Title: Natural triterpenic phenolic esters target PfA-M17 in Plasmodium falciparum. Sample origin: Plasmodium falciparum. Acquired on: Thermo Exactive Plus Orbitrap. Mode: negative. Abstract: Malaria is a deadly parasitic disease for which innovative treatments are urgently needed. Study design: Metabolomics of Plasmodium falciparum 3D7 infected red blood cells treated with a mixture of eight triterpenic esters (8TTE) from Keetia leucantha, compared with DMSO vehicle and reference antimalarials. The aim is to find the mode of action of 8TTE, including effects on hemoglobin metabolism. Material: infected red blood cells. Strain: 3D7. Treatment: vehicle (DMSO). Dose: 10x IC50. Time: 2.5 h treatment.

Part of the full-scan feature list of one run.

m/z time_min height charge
96.969 0.06 1.5e6 -
116.928 0.09 8.4e5 -
141.017 0.11 5.2e6 -
217.002 0.12 2.6e6 -
96.969 0.12 1.5e6 -
96.969 0.15 1.5e6 -
141.017 0.23 5.0e6 -
96.969 0.26 1.5e6 -
96.969 0.30 1.3e6 -
116.928 0.30 9.7e5 -
155.001 0.30 8.4e5 -
141.017 0.33 5.0e6 -
96.969 0.38 1.3e6 -
116.928 0.38 1.1e6 -
96.969 0.40 1.4e6 -
217.002 0.46 2.5e6 -
96.969 0.47 1.4e6 -
96.969 0.57 1.4e6 -
141.017 0.60 5.1e6 -
116.928 0.74 1.4e6 -
96.969 0.75 1.3e6 -
116.928 0.76 1.4e6 -
202.026 0.81 3.0e6 1
236.992 0.82 1.0e6 1
176.981 0.82 5.3e5 1
343.036 0.83 3.9e6 1
142.020 0.85 9.5e5 -
178.972 0.85 5.1e5 -
283.028 0.86 5.3e6 1
145.098 0.86 6.2e5 -
284.028 0.86 5.2e5 1
365.031 0.87 2.7e6 1
447.034 0.87 2.2e6 1
119.035 0.87 6.6e5 -
529.037 0.87 5.7e5 1
145.098 0.88 6.2e5 -
227.101 0.91 5.1e5 -
143.020 0.93 1.4e6 -
169.048 0.93 8.4e5 -
223.025 0.97 6.2e5 -
